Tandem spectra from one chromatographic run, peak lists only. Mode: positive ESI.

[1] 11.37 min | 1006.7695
     Mass  Relative
===================
 907.3338      12.4
 702.8550      18.6
 526.5560      26.2
 523.5978      26.6
 522.5958      15.7
 498.8900      13.5
 472.9363      12.2
 430.9115      27.1
 362.9291      12.2
 339.1832      12.2
 294.9362      16.2
 257.7208      13.1
 228.9572      12.0
 226.9519     100.0

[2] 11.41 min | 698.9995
     Mass  Relative
===================
 697.4547      12.7
 696.6396      13.1
 566.8908      27.1
 498.9011      22.1
 430.9135      56.0
 430.8482       8.7
 420.9582       9.2
 362.9272      16.3
 325.0570       8.7
 293.2008      10.0
 227.9568      13.5
 226.9516     100.0
 212.0791       9.4
 158.9648      31.3

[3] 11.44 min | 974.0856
     Mass  Relative
===================
 970.6516       8.1
 838.8438       6.6
 770.8454       8.8
 702.8600       7.7
 498.8932       8.6
 496.5736       9.9
 495.5695      38.4
 494.5659     100.0
 457.8497       6.5
 430.9179       8.7
 362.9255      12.9
 304.2315       6.6
 265.9572       6.7
 226.9515      33.7

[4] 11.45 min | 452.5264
     Mass  Relative
===================
 450.2424      49.4
 436.4906     100.0
 366.3384      50.6
 320.8679      52.8
 317.2078      51.7
 256.3076      55.0
 254.2886      49.4
 238.0900      53.9
 226.9550      65.1
 218.9185      57.3
 215.2648      53.9
 198.2162      91.0
 192.9891      52.8
 165.1759      62.9

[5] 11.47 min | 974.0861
     Mass  Relative
===================
 891.7675       6.4
 838.8423       7.7
 770.8669       6.8
 702.8615      14.3
 527.4416       6.8
 496.5675      11.8
 495.5701      33.5
 494.5654     100.0
 430.9112      17.0
 398.9311       5.9
 362.9281      13.6
 242.9295       5.6
 226.9511      36.2
 158.9662      11.1

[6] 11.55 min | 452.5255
     Mass  Relative
===================
 452.5190     100.0
 449.4532       6.6
 436.4941       7.5
 433.2233       5.0
 397.0255       4.3
 386.9308       4.9
 385.1780       5.0
 312.2192       4.9
 242.2884       7.0
 229.2708       4.4
 228.2654       4.2
 226.2496       8.3
 214.2616       5.3
 200.9520       4.9

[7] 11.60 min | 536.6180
     Mass  Relative
===================
 534.8352      52.5
 534.5904      53.4
 518.5610      81.2
 494.5327      47.5
 494.5045      50.5
 492.5480     100.0
 380.4360      46.5
 368.3907      47.5
 326.8791      48.5
 284.2941      47.5
 282.3139      78.2
 271.3113      52.5
 254.2837      77.2
 174.0184      69.3

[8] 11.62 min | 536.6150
     Mass  Relative
===================
 536.6116     100.0
 534.5634      18.9
 534.4440      10.6
 533.3585       8.9
 520.5784       9.4
 518.5594       9.4
 493.5587      11.1
 478.5231       9.4
 364.3715       9.2
 362.9331      10.3
 336.9230      13.6
 308.3206       8.4
 284.2951      20.2
 226.9549      14.4

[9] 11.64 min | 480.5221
     Mass  Relative
===================
 457.1769      26.7
 442.2914      25.8
 441.2944      20.8
 415.1837      20.3
 415.0134      21.6
 411.2312      19.9
 373.2150      21.2
 341.1688      19.9
 328.9653      26.7
 257.2607      33.5
 256.2621     100.0
 228.2352      53.8
 226.9528      24.1
 144.0757      19.1

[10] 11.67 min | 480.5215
     Mass  Relative
===================
 478.4927      29.4
 441.2934      36.4
 425.4536      19.1
 385.2309      19.1
 298.3211      19.9
 285.2901      19.9
 268.3048      20.8
 256.2634     100.0
 244.9341      25.5
 228.2309      36.4
 226.9520      21.2
 177.1061      24.2
 172.9854      22.9
 154.1254      20.4

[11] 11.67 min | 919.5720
     Mass  Relative
===================
 919.5586     100.0
 902.5413      21.2
 679.3113      24.6
 678.3018      38.1
 677.2986      73.1
 592.2620      47.3
 591.2564      99.6
 589.2962      25.8
 559.2131      49.2
 531.2289      25.4
 504.2595      60.8
 503.2580      23.5
 226.9502      62.3
 158.9649      31.2

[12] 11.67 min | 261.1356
     Mass  Relative
===================
 259.2784     100.0
 259.2117      53.9
 259.1476      70.7
 259.0787      53.9
 217.1022      73.9
 192.9004      64.6
 128.1564      56.9

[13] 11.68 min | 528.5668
     Mass  Relative
===================
 528.5622      21.1
 526.5538     100.0
 525.5988      15.1
 525.2906      13.1
 480.5143       8.7
 341.3590      17.7
 340.3578      35.4
 322.3413       8.1
 313.3295      13.4
 312.3262      33.4
 282.3188       7.2
 254.2829       6.9
 226.9507      20.5
 158.9610       9.4

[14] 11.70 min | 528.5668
     Mass  Relative
===================
 526.5540     100.0
 526.2908      11.0
 525.6075      16.2
 481.5184      10.6
 480.5172      11.7
 362.9264       8.2
 341.3604      20.2
 340.3571      33.7
 322.3445       7.6
 314.3338       8.9
 313.3318      17.2
 312.3246      32.2
 294.3134      12.3
 226.9514      29.4

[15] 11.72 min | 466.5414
     Mass  Relative
===================
 464.5238     100.0
 464.2380      81.8
 463.2900      68.8
 462.7469      53.3
 332.3272      61.0
 324.0457      58.5
 265.9633      57.1
 263.1290      55.8
 242.2796      63.6
 226.9506      68.8
 209.0006      53.3
 197.9951      54.6
 192.0443      54.6
 158.9709      59.7

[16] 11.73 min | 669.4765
     Mass  Relative
===================
 667.2273      10.5
 666.9857      10.5
 666.6619      11.1
 634.8691      10.7
 601.2017      10.5
 498.9023      16.2
 430.9221      26.0
 418.2713      10.3
 362.9206      54.8
 226.9515     100.0
 175.0332      10.5
 158.9625      18.1
 136.1075      11.6
 114.9819      12.0

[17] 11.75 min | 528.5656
     Mass  Relative
===================
 528.5613      15.5
 526.5539     100.0
 526.3351       7.8
 525.6053      23.2
 525.2771       8.9
 488.4904       8.0
 340.3573      59.0
 322.3477       9.6
 313.3314      11.3
 312.3258      44.5
 282.3170       7.9
 270.3165      10.2
 242.2844      12.3
 226.9500      33.4

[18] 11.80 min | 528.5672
     Mass  Relative
===================
 528.5599      11.7
 526.5546     100.0
 526.3257       6.1
 525.6097      17.4
 525.2938       9.1
 460.4124       6.0
 341.3587      13.0
 340.3573      56.3
 313.3269      12.5
 312.3262      38.4
 295.3191      10.7
 294.3120       8.5
 268.3099       8.9
 226.9501      22.6

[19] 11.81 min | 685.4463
     Mass  Relative
===================
 685.4373     100.0
 683.5323       3.0
 683.4362      10.3
 682.6302       2.4
 681.9805       2.2
 430.9090       2.1
 352.8955       2.1
 335.1671       2.4
 301.2191       2.3
 272.2068       2.8
 243.9427       2.1
 226.9485       6.2
 214.1565       2.3
 150.0879       2.2

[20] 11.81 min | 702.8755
     Mass  Relative
===================
 699.7553      10.0
 699.4932      16.3
 698.9868      14.3
 634.8698      12.0
 566.8857      20.7
 498.9077      13.9
 494.5651       9.8
 431.9216      20.7
 430.9158     100.0
 430.7740      12.2
 362.9243      47.8
 242.9232       9.6
 226.9517      76.7
 158.9640      42.6

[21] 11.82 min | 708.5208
     Mass  Relative
===================
 708.5120      83.7
 705.7961      12.2
 664.4526      44.1
 663.4552      75.3
 608.3895      13.3
 607.3959      39.3
 607.3519      12.8
 552.3321      16.8
 551.3336      47.2
 496.2668      40.4
 495.2643     100.0
 439.2065      14.8
 371.1650      13.9
 184.8893      12.2

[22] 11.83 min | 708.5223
     Mass  Relative
===================
 708.5118      42.9
 705.5143       7.6
 664.4583      25.5
 663.4536      69.0
 607.3910      13.0
 553.3326       7.1
 552.3316      15.5
 551.3295      39.6
 497.2688      13.4
 496.2695      34.4
 495.2666     100.0
 440.2041      12.8
 439.2033      19.4
 383.1409       6.7

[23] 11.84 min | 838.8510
     Mass  Relative
===================
 768.8931       9.1
 703.8781      10.7
 702.8716      34.7
 634.8784      25.0
 568.8982      11.0
 566.8889      35.9
 530.3533       8.6
 430.9151      27.6
 366.8991       8.5
 362.9280      23.4
 273.1473       9.6
 226.9523     100.0
 175.1230       8.1
 158.9630      20.3

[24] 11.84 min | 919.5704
     Mass  Relative
===================
 916.6396      19.2
 685.4256      22.4
 678.2958      28.2
 677.3009      69.8
 593.2535      22.1
 592.2684      32.8
 591.2621     100.0
 566.8995      19.8
 559.2272      31.2
 546.2648      19.8
 257.0997      53.9
 242.9205      21.1
 226.9541      52.3
 158.9656      30.5

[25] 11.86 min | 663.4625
     Mass  Relative
===================
 661.4539      15.1
 626.9453      12.8
 608.3939      23.1
 607.3863      44.1
 584.3458      11.9
 551.3290      22.0
 496.2710      35.5
 495.2661     100.0
 440.2012      24.0
 439.2036      62.4
 430.9178      21.3
 383.1414      36.8
 362.9276      38.9
 226.9496      29.8

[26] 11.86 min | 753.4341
     Mass  Relative
===================
 751.1924       9.0
 750.5126       8.4
 749.5034       5.6
 727.4618       7.9
 710.3742       6.9
 709.3788       9.0
 687.4399      17.4
 686.4373      43.7
 685.4348     100.0
 494.7585       5.7
 414.7750       5.8
 227.9798       5.6
 226.9488      12.2
 200.9481       6.4

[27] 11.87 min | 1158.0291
     Mass  Relative
===================
 826.7896       6.8
 685.4406       6.0
 499.9214       6.7
 498.9034      10.9
 496.5686      15.4
 495.5700      65.5
 494.5686     100.0
 492.3400       6.7
 430.9086      16.9
 356.7759       7.1
 353.0902       6.0
 242.9234       5.9
 242.2910       7.1
 226.9523      22.9

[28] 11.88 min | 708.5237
     Mass  Relative
===================
 665.4556       9.2
 664.4553      35.4
 663.4540      65.2
 608.3953       5.2
 607.3896      20.0
 553.3339       4.1
 552.3318      16.9
 551.3286      45.2
 497.2733       3.9
 496.2682      30.2
 495.2663     100.0
 440.2069       7.5
 439.2051      23.6
 383.1434       3.4

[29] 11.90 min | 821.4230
     Mass  Relative
===================
 818.6044       8.6
 688.4431       9.6
 687.4368      14.8
 686.4421      64.9
 685.4342     100.0
 488.3465      11.6
 430.8971       8.2
 301.2086       9.2
 226.9501      17.3
 207.1720       8.2
 162.1267      15.5
 161.1114      14.0
 158.9585       8.9
 157.0761      10.1

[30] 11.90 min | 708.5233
     Mass  Relative
===================
 665.4621       7.7
 664.4595      29.1
 663.4543      55.1
 608.3942       4.6
 607.3903      15.4
 553.3337       3.2
 552.3327      15.2
 551.3290      39.2
 497.2725       5.2
 496.2697      30.7
 495.2677     100.0
 440.2065       5.4
 439.2043      19.5
 383.1419       2.9

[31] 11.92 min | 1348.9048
     Mass  Relative
===================
 687.4459      14.7
 686.4376      35.0
 685.6503       2.1
 685.6086       3.3
 685.4369     100.0
 634.8901       2.2
 568.2124       2.2
 430.9183       2.5
 312.0434       2.2
 242.9199       2.3
 226.9534       4.0

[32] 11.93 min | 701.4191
     Mass  Relative
===================
 701.4114     100.0
 699.4890      15.4
 698.9904      24.6
 698.4889      29.6
 683.4959       7.6
 634.8795       8.4
 566.8893      21.7
 499.9284       8.8
 498.9060       9.1
 430.9161      73.7
 362.9289      32.8
 226.9503      78.2
 158.9654      24.5
  69.9615       6.3

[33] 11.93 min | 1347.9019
     Mass  Relative
===================
1347.8832       8.1
1344.2394       3.9
1266.7450       3.9
1243.0778       3.6
1156.7585       3.4
1110.7518       3.8
1022.8013       3.3
 891.6747       3.4
 726.5212       3.5
 687.4434      12.7
 686.4390      33.0
 685.4371     100.0
 364.9389       3.6
 226.9514       9.9

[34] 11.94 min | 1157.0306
     Mass  Relative
===================
1157.0164       8.9
1094.8162       3.9
 687.4612       4.8
 498.9045       4.8
 496.5713       7.3
 495.5729      31.3
 494.6533       4.3
 494.5674     100.0
 491.2245       3.8
 430.9178       4.7
 362.9314       5.0
 227.9549       5.0
 226.9525      18.9
 158.9663       5.7

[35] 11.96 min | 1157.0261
     Mass  Relative
===================
1157.0204       8.5
 686.4399       8.5
 685.4398       5.6
 509.4619       5.9
 498.8974      18.3
 497.5763       9.2
 497.1219       7.7
 496.5716      14.8
 495.5707      30.1
 494.5679     100.0
 430.9180      10.1
 362.9206      13.5
 226.9520      20.8
 158.9646       6.6

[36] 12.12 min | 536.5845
     Mass  Relative
===================
 536.5782     100.0
 534.5611      20.6
 534.3417       7.4
 520.5855       8.3
 494.5204       9.5
 492.5532       8.3
 377.2202       7.7
 285.2933      16.8
 284.2924      18.3
 283.3207      11.5
 282.3074       9.4
 281.0540       6.9
 226.9535      15.9
 158.9627      14.0

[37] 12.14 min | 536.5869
     Mass  Relative
===================
 534.5604     100.0
 533.5569      19.8
 533.4518      25.6
 525.0308      15.3
 343.2272      16.0
 340.3553      39.6
 322.3181      16.3
 312.3229      16.6
 284.2946      53.7
 282.2760      18.5
 268.2711      20.8
 265.9618      37.1
 257.2706      15.3
 147.0662      15.3

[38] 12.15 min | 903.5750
     Mass  Relative
===================
 770.8478      19.7
 702.8652      27.1
 634.8762      16.9
 608.2562      10.1
 566.8915      20.8
 540.2243      12.0
 498.9028      24.5
 495.5628      10.3
 430.9122      22.5
 362.9264      42.1
 283.2609      14.4
 227.9617      11.2
 226.9516     100.0
 158.9647      29.4

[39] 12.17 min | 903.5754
     Mass  Relative
===================
 903.5618      26.4
 899.6731      13.4
 838.8411      17.7
 770.8494      17.7
 702.8570      13.4
 634.8799      22.7
 627.2437      13.2
 566.8796      20.9
 538.2611      13.8
 498.8969      24.3
 430.9141      26.0
 362.9262      57.2
 294.9404      13.8
 226.9514     100.0

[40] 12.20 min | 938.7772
     Mass  Relative
===================
 935.5524      16.2
 770.8389      13.1
 634.8745      13.3
 592.7467      10.6
 566.8901      13.3
 523.6070      11.2
 505.2339      10.4
 498.8984      14.9
 430.9115      56.9
 362.9214      15.7
 304.1590      10.2
 277.1348      10.4
 247.2510      10.2
 226.9515     100.0

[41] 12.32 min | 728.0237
     Mass  Relative
===================
 728.0169      22.0
 724.7396       8.1
 704.8083       7.9
 687.4459      14.9
 686.4391      46.3
 685.4365     100.0
 661.4320       9.0
 592.8127      11.7
 498.9105       7.4
 373.2924       9.0
 312.2191       9.5
 265.9651       8.4
 226.9537      11.8
  72.9864       8.8

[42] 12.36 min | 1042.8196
     Mass  Relative
===================
 907.8304      16.2
 906.8300      22.5
 838.8516      18.0
 770.8392      26.6
 702.8522      11.2
 677.8763       9.7
 634.8809      10.4
 530.5223      10.3
 498.8935      11.2
 430.9188      22.3
 363.9139      15.5
 362.9281      28.8
 226.9512     100.0
 158.9637      11.9

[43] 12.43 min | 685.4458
     Mass  Relative
===================
 683.6462      54.4
 683.4429     100.0
 682.7959      23.8
 682.4111      26.4
 618.3873      23.3
 551.2048      29.0
 498.9079      30.1
 362.9261      33.2
 282.3201      30.6
 245.1489      23.3
 226.9506      42.0
 158.9600      38.3
 135.0022      24.9
  77.0820      26.9

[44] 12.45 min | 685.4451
     Mass  Relative
===================
 683.6317      25.3
 683.4931      51.1
 683.4326     100.0
 683.1810      21.6
 619.2489      26.8
 594.8062      23.2
 540.5939      22.1
 522.5897      38.4
 473.2694      34.7
 311.3014      22.1
 254.8913      23.7
 226.9545      51.1
 184.8972      28.9
 175.0830      24.2

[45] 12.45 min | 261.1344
     Mass  Relative
===================
 261.1306     100.0
 259.2860       9.4
 259.1411       6.5
 259.1159      14.0
 259.0900       5.5
 259.0322       6.2
 189.9924       8.7
 188.9842       6.2
 179.9860       7.8
 126.0249       8.0
 121.9717       8.1

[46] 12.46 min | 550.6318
     Mass  Relative
===================
 550.6238      47.8
 548.5851      21.1
 534.5613      10.4
 509.5400      21.6
 508.5438     100.0
 492.5530      17.0
 379.3759      14.9
 378.3710      44.4
 364.3864      10.6
 354.3696      11.4
 348.3646      11.8
 340.3560      13.2
 256.2666      18.8
 137.0448      11.6

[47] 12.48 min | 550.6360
     Mass  Relative
===================
 548.8403      12.7
 548.6152      12.7
 548.3657      14.4
 533.5562      11.2
 520.3170      11.8
 509.5473      20.8
 508.5452     100.0
 492.5477      25.1
 434.4498      12.0
 378.3707      19.7
 354.3663      14.8
 322.3394      11.8
 321.3397      12.4
 256.2648      20.4

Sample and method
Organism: Cyanobacteria
Instrument: maXis
Preparation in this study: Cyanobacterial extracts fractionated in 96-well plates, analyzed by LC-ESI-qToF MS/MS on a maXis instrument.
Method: LC-ESI-qToF MS/MS, maXis
Study: Cyanobacteria
